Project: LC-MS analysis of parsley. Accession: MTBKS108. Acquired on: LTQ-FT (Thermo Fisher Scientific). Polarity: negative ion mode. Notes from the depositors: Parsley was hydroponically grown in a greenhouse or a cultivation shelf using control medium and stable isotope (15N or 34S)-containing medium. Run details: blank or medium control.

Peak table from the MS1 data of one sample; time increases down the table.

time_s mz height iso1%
6108 742.5331 1.2e3 -
6108 591.2156 1.1e3 -
6108 541.2509 1.1e3 -
6108 767.5633 1.0e3 -
6110 1091.2436 2.2e3 74
6110 368.4999 2.0e3 -
6110 345.4685 1.9e3 -
6110 720.5723 1.9e3 -
6110 325.1473 1.6e3 -
6110 263.2152 1.5e3 -
6110 737.5081 1.3e3 -
6110 1099.2742 8.9e2 -
6113 647.3431 1.9e3 -
6113 383.2417 1.7e3 -
6113 413.2500 1.3e3 -
6113 298.2469 1.3e3 -
6113 422.7976 1.1e3 -
6115 506.3789 1.8e3 -
6115 1035.8144 1.6e3 -
6115 844.5366 1.6e3 -
6115 509.2796 1.6e3 -
6115 853.6103 1.5e3 -
6115 453.2528 1.5e3 -
6115 677.4847 1.0e3 -
6118 659.5295 2.2e3 -
6118 960.9708 2.0e3 -
6118 957.1355 1.8e3 -
6118 779.5178 1.7e3 -
6118 517.5962 1.5e3 -
6118 515.4963 1.5e3 -
6118 481.4588 1.3e3 -
6118 743.5256 1.3e3 -
6118 470.2974 1.1e3 -
6121 1105.1858 2.3e3 -
6121 564.2789 1.5e3 -
6121 825.5230 1.2e3 -
6121 463.2321 1.1e3 -
6121 780.5408 1.1e3 -
6121 705.4994 1.1e3 -
6123 560.7621 2.3e3 -
6123 345.4766 2.3e3 -
6123 394.8302 1.6e3 -
6123 707.5164 1.5e3 -
6123 594.9641 1.3e3 -
6123 483.1820 1.2e3 -
6123 414.2342 1.2e3 -
6123 886.6133 1.1e3 -
6126 584.3566 1.9e3 -
6126 520.9683 1.4e3 -
6128 325.1532 2.1e3 -
6128 473.2709 2.0e3 -
6128 472.2579 1.8e3 -
6128 1044.9384 1.4e3 -
6128 844.0940 1.3e3 -
6128 1082.7725 1.2e3 -
6131 921.2450 2.6e3 -
6131 450.5073 2.6e3 -
6131 442.2840 2.3e3 -
6131 1090.2460 1.6e3 -
6131 448.5421 1.6e3 -
6131 514.2411 1.4e3 -
6131 676.9674 1.3e3 -
6133 425.2000 2.0e3 -
6133 614.1937 1.8e3 -
6133 251.2551 9.5e2 -
6136 345.4731 1.9e3 -
6136 706.5858 1.9e3 -
6136 587.3219 1.8e3 -
6136 444.2276 1.7e3 -
6136 1118.8863 1.6e3 -
6136 821.5658 1.4e3 -
6136 455.2608 1.0e3 -
6138 443.2346 1.7e3 -
6138 520.2618 1.5e3 -
6138 515.2357 1.2e3 -
6141 635.2878 2.5e3 -
6141 755.5078 2.0e3 -
6141 452.2954 1.6e3 -
6141 591.2807 1.6e3 -
6141 545.9704 1.5e3 -
6141 460.6262 1.4e3 -
6141 368.5016 1.4e3 -
6141 444.2631 1.1e3 -
6144 643.3199 2.4e3 -
6144 442.2840 1.8e3 -
6144 1019.2221 1.8e3 -
6144 1043.2482 1.6e3 92
6144 426.2450 1.4e3 -
6144 557.3108 1.3e3 -
6146 518.2596 2.2e3 -
6146 481.3029 1.9e3 -
6146 702.5630 1.4e3 -
6146 558.5872 1.3e3 -
6146 1027.2541 1.2e3 -
6149 502.4908 2.5e3 -
6149 325.1464 2.2e3 -
6149 921.2215 2.0e3 -
6149 472.2777 1.3e3 -
6149 522.2267 1.3e3 -
6151 403.2526 2.6e3 -
